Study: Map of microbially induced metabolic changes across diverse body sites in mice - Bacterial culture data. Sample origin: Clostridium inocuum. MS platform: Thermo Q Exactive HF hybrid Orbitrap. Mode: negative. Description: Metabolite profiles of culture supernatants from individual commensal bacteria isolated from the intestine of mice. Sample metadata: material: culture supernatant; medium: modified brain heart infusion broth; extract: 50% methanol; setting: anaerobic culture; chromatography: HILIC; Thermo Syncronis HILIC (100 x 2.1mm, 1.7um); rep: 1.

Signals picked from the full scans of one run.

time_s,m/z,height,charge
522,160.935,1.6e4,-
522,157.900,1.6e4,-
522,189.920,1.3e4,-
522,102.988,1.1e4,-
522,119.907,1.1e4,-
522,171.931,1.1e4,-
522,223.907,9.9e3,-
522,177.902,9.8e3,-
523,302.145,2.7e4,-
523,361.171,1.9e4,-
523,217.118,1.7e4,-
523,245.946,1.6e4,-
523,202.957,1.3e4,-
523,521.737,1.2e4,-
524,301.161,9.0e4,-
524,274.139,6.5e4,-
524,331.161,5.8e4,-
524,273.155,5.7e4,-
524,345.176,2.3e4,-
524,487.250,9.8e3,-
525,132.867,4.1e4,-
525,134.864,2.3e4,-
525,621.198,1.9e4,-
525,210.949,1.7e4,-
525,134.865,1.3e4,-
525,492.292,1.1e4,-
525,243.930,5.0e4,-
525,84.009,1.9e4,-
525,117.019,1.6e4,-
525,229.951,1.2e4,-
525,228.063,1.1e4,-
525,414.281,1.1e4,-
526,194.899,9.3e4,-
526,147.029,7.9e4,1
526,229.936,7.2e4,-
526,88.988,6.4e4,-
526,226.829,6.0e4,-
526,190.017,5.4e4,-
526,216.927,5.2e4,-
526,198.892,4.8e4,-
526,347.155,4.6e4,-
526,292.922,4.3e4,-
526,296.818,4.1e4,-
526,188.941,3.5e4,-
526,287.993,2.8e4,-
526,203.103,2.6e4,-
526,133.014,2.3e4,-
526,395.239,2.2e4,-
526,237.896,2.2e4,-
526,180.930,2.1e4,-
526,241.891,2.0e4,-
526,185.946,1.8e4,-
526,224.881,1.7e4,-
526,382.074,1.7e4,-
526,251.876,1.5e4,-
526,80.963,1.5e4,-
526,186.933,1.4e4,-
526,314.904,1.4e4,-
526,129.019,1.4e4,-
526,179.884,1.4e4,-
526,227.936,1.4e4,-
526,386.275,1.4e4,-
526,504.145,1.4e4,1
526,157.930,1.3e4,-
526,186.964,1.2e4,-
526,390.868,1.1e4,-
526,180.899,1.1e4,-
526,119.975,1.1e4,-
526,195.886,1.1e4,-
526,486.160,1.1e4,-
526,333.998,1.1e4,-
526,132.946,9.8e3,-
527,165.018,7.9e4,1
527,112.040,6.6e4,1
527,216.853,4.0e4,-
527,278.897,3.5e4,-
527,402.197,2.1e4,-
527,330.869,9.7e3,-
527,198.894,9.7e3,-
527,260.887,9.6e3,-
527,61.988,9.2e4,-
527,251.912,7.0e4,-
527,208.916,6.7e4,-
527,57.975,4.9e4,-
527,149.045,1.9e4,-
527,549.177,1.5e4,-
527,550.189,1.3e4,2
527,248.908,1.1e4,-
527,306.967,9.7e3,-
528,178.948,6.6e4,-
528,275.123,6.5e4,-
528,296.064,5.2e4,1
528,304.912,3.8e4,-
528,242.942,3.7e4,-
528,96.987,3.3e4,-
528,164.926,2.3e4,-
528,121.029,2.2e4,-
528,215.066,1.9e4,-
528,647.270,1.5e4,-
528,515.317,1.4e4,-
528,372.260,1.2e4,-
528,118.966,1.1e4,-
529,195.905,1.5e4,1
529,224.802,1.4e4,-
530,282.156,5.9e4,-
530,96.952,1.0e4,-
530,117.928,9.7e4,-
530,171.910,7.2e4,-
530,114.934,3.9e4,-
530,118.926,2.3e4,-
530,172.910,9.6e3,-
531,117.918,5.0e4,-
531,516.230,3.1e4,-
531,273.192,2.3e4,-
531,301.198,1.6e4,-
531,398.250,1.4e4,-
532,176.959,2.6e4,-
533,188.949,2.6e4,-
533,530.292,1.3e4,-
534,100.926,5.4e4,-
534,172.946,1.7e4,-
535,119.924,1.1e4,-
536,157.967,2.1e4,-
536,100.914,2.1e4,-
536,569.681,1.1e4,2
536,115.897,2.0e4,-
536,273.977,1.9e4,1
536,245.946,1.7e4,-
536,173.962,1.4e4,-
537,100.952,2.2e4,-
537,175.957,1.6e4,-
537,202.957,1.4e4,1
538,244.967,1.1e4,-
539,578.686,2.8e4,2
539,146.927,1.7e4,-
539,100.914,2.1e4,-
539,119.924,1.2e4,-
541,100.926,6.2e4,-
542,97.931,3.0e4,-
542,171.910,2.2e4,-
543,100.926,6.4e4,-
543,116.035,2.8e4,-
544,146.938,8.1e4,-
544,134.864,3.8e4,-
544,193.926,1.9e4,-
545,146.921,5.5e4,-
545,331.106,2.3e4,-
545,119.907,2.2e4,-
546,183.933,6.8e4,-
546,97.931,2.9e4,-
546,145.926,2.2e4,1
547,117.918,8.1e4,-
548,100.926,6.4e4,-
548,98.971,1.0e4,-
549,115.943,1.9e4,-
549,119.924,1.4e4,-
549,100.952,2.3e4,-
550,132.867,5.3e4,-
550,101.941,3.0e4,-
550,134.865,2.1e4,-
550,101.924,1.5e4,-
550,83.930,1.4e4,-
551,100.926,6.3e4,-
553,100.953,1.5e4,-
553,61.988,1.2e4,-
555,116.035,3.0e4,-
555,102.931,9.0e4,-
555,155.873,1.3e4,-
556,129.936,3.3e4,-
556,331.106,2.2e4,1
556,115.897,1.9e4,-
557,117.055,1.6e4,-
557,144.890,1.1e4,-
558,144.955,1.1e4,1
558,84.938,9.8e3,-
559,102.937,2.1e4,-
560,100.926,5.2e4,-
561,117.928,7.0e4,-
561,136.892,1.4e4,-
561,97.931,3.0e4,-
561,115.943,1.9e4,-
561,158.900,1.6e4,-
563,100.926,6.8e4,-
563,101.941,2.8e4,-
564,144.955,1.1e4,-
566,101.941,3.0e4,-
567,100.926,5.9e4,-
567,189.920,2.8e4,-
568,100.914,2.2e4,-
568,286.094,1.2e4,-
569,100.926,6.1e4,-
570,179.055,2.1e4,-
570,144.891,1.1e4,-
570,134.896,1.0e4,-
571,146.927,2.2e4,-
571,83.930,1.5e4,-
571,117.928,6.9e4,-
571,100.926,6.0e4,-
571,97.931,2.6e4,-
572,137.891,2.1e4,-
572,115.943,1.9e4,1
574,331.106,1.8e4,-
576,224.802,2.2e4,-
577,114.933,2.9e4,-
577,100.952,2.2e4,1
577,164.897,9.6e3,-
579,132.900,2.9e4,-
579,97.931,2.6e4,-
579,115.897,1.7e4,-
579,179.055,1.7e4,-
580,100.926,4.7e4,-
580,116.035,3.5e4,-
580,119.924,1.4e4,-
580,312.835,4.4e4,1
580,83.930,1.2e4,-
583,100.914,2.0e4,-
584,328.808,3.6e4,-
584,101.941,2.3e4,-
585,100.952,1.8e4,-
585,115.943,1.6e4,-
587,115.943,1.6e4,-
587,144.066,1.5e4,-
588,119.907,4.6e4,-
588,145.931,2.0e4,-
589,100.914,1.7e4,-
590,352.852,1.4e4,-
591,100.926,4.9e4,-
591,101.941,2.5e4,-
591,146.927,1.6e4,-
592,179.891,1.2e4,-
593,83.930,1.1e4,-
595,116.035,3.5e4,-
596,117.919,6.0e4,-
596,145.931,1.7e4,-
597,100.926,4.7e4,-
599,100.926,4.0e4,-
599,117.055,1.5e4,-
601,117.928,4.7e4,-
602,97.931,2.0e4,-
603,207.836,5.8e4,-
605,117.928,4.6e4,-
605,101.941,1.7e4,-
607,114.933,2.0e4,-
608,117.919,4.7e4,-
609,96.969,2.2e4,-
611,132.900,2.2e4,-
611,331.106,1.7e4,-
612,117.928,4.5e4,-
614,97.931,1.5e4,-
615,101.941,1.7e4,-
618,117.919,4.1e4,-
618,117.928,3.8e4,-
618,100.926,3.2e4,-
620,331.106,1.1e4,-
621,100.926,3.2e4,1
622,146.927,1.0e4,-
624,117.928,3.7e4,-
626,127.870,1.6e4,-
626,171.910,1.3e4,-
627,116.035,2.7e4,-
627,125.873,2.5e4,-
627,161.849,1.1e4,-
630,117.918,3.7e4,-
630,97.931,1.3e4,-
630,116.035,2.3e4,-
634,100.925,2.4e4,-
640,117.918,3.0e4,-
640,96.969,1.5e4,-
642,116.035,2.2e4,-
647,117.055,1.1e4,-
651,117.928,2.9e4,-
653,171.910,1.6e4,-
654,331.106,1.1e4,1
655,195.810,4.2e4,-
655,244.847,1.1e4,-
655,197.807,5.2e4,1
655,200.858,2.4e4,-
656,255.821,1.5e4,-
656,257.818,1.4e4,-
658,171.910,1.5e4,-
662,97.931,9.6e3,-
666,257.818,1.0e4,-
670,100.925,2.1e4,-
670,257.818,9.8e3,-
671,117.055,1.2e4,-
672,117.928,2.4e4,-
675,117.918,2.9e4,-
681,331.106,1.2e4,-
681,96.960,2.0e4,-
683,117.918,2.9e4,-
683,100.926,1.5e4,-
684,116.035,2.2e4,-
684,257.818,1.0e4,-
687,331.106,1.0e4,-
687,100.926,1.4e4,-
691,100.926,1.5e4,-
695,100.925,1.9e4,-
696,117.928,2.6e4,-
697,114.933,1.1e4,-
697,331.106,1.0e4,-
699,100.925,1.5e4,-
700,116.035,2.4e4,-
701,117.928,2.6e4,1
704,171.946,1.3e4,-
706,100.925,1.7e4,-
706,116.035,2.1e4,-
709,100.926,1.6e4,-
717,117.918,3.1e4,-
717,331.105,1.0e4,-
